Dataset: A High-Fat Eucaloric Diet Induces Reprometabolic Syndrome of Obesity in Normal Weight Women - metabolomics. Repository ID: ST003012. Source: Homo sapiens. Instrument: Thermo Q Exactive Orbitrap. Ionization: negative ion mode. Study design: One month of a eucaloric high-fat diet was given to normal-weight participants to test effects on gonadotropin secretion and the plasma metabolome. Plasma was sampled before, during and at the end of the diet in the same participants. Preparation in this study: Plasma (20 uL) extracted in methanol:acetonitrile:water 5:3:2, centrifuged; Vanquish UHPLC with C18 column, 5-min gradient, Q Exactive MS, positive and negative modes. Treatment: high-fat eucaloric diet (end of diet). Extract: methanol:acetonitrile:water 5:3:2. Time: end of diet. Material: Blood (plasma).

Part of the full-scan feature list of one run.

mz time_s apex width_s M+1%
385.170 105 2.1e5 1 -
241.145 105 1.8e5 3 -
311.666 105 1.8e5 1 -
209.118 105 1.7e5 2 -
183.102 105 1.7e5 1 -
255.160 105 1.2e5 3 -
229.050 105 1.0e5 1 -
206.929 105 9.3e4 7 -
227.129 105 8.6e4 3 -
553.267 105 8.1e4 1 -
235.974 105 5.9e4 7 -
234.976 105 5.8e4 8 -
225.113 105 4.5e4 2 -
168.077 105 3.9e4 7 -
177.967 105 3.7e4 6 -
283.155 105 3.4e4 2 -
136.050 106 4.8e5 6 -
254.623 106 4.3e5 1 33
171.102 106 3.8e5 4 -
107.024 106 3.4e5 6 -
148.051 106 3.1e5 6 -
383.154 106 2.5e5 2 -
171.047 106 2.2e5 4 21
204.081 106 2.0e5 1 -
108.019 106 1.8e5 10 -
277.156 106 1.7e5 1 -
127.050 106 1.7e5 8 -
93.008 106 1.2e5 5 -
101.034 106 1.1e5 22 -
166.061 106 1.1e5 6 -
210.913 106 1.0e5 7 -
104.024 106 9.4e4 6 -
138.030 106 8.6e4 7 -
126.030 106 8.5e4 6 -
160.051 106 8.2e4 5 -
112.039 106 8.2e4 11 -
313.120 106 7.7e4 1 -
94.028 106 7.6e4 4 -
201.113 106 7.5e4 3 -
254.961 106 7.3e4 8 -
259.028 106 7.2e4 1 -
239.129 106 6.5e4 2 -
157.061 106 6.5e4 10 -
232.979 106 6.4e4 7 -
120.019 106 6.4e4 7 -
96.968 106 6.2e4 9 -
90.008 106 5.5e4 3 -
112.050 106 5.4e4 9 -
79.029 106 5.2e4 5 -
94.040 106 5.1e4 5 -
166.050 106 4.9e4 3 -
191.057 106 4.5e4 5 -
98.043 106 4.4e4 10 -
253.145 106 4.4e4 4 -
232.966 106 4.3e4 7 -
235.064 106 4.3e4 2 -
221.958 106 4.3e4 6 -
85.039 106 4.0e4 6 -
204.970 106 3.9e4 3 -
278.901 106 3.8e4 6 -
194.876 106 3.7e4 7 -
269.140 106 3.5e4 1 -
216.919 106 3.4e4 4 -
140.034 106 3.2e4 5 -
191.019 106 3.0e4 7 -
259.155 106 2.7e4 3 -
89.013 106 2.6e4 3 -
122.035 106 4.8e5 6 -
267.124 106 4.5e5 1 -
280.622 106 4.1e5 1 -
176.983 106 3.3e5 10 -
152.977 106 2.4e5 10 -
141.091 106 2.3e5 4 -
163.062 106 2.2e5 5 -
121.039 106 2.1e5 6 -
140.045 106 1.7e5 6 -
240.945 106 1.5e5 8 -
184.949 106 1.5e5 7 -
241.092 106 1.4e5 7 -
227.039 106 1.3e5 1 -
174.954 106 1.3e5 8 -
175.062 106 1.3e5 5 -
152.046 106 1.3e5 7 -
261.153 106 1.2e5 1 -
141.127 106 1.2e5 2 -
154.061 106 1.2e5 8 -
98.035 106 1.1e5 5 -
194.940 106 1.1e5 7 -
119.024 106 1.1e5 6 -
164.046 106 1.1e5 7 -
133.040 106 9.2e4 5 -
132.922 106 8.1e4 14 -
263.129 106 8.1e4 1 -
146.035 106 7.9e4 5 -
169.061 106 7.5e4 6 -
204.913 106 7.1e4 7 -
137.046 106 6.9e4 5 -
152.938 106 6.9e4 6 -
193.073 106 6.7e4 5 -
195.086 106 6.4e4 4 -
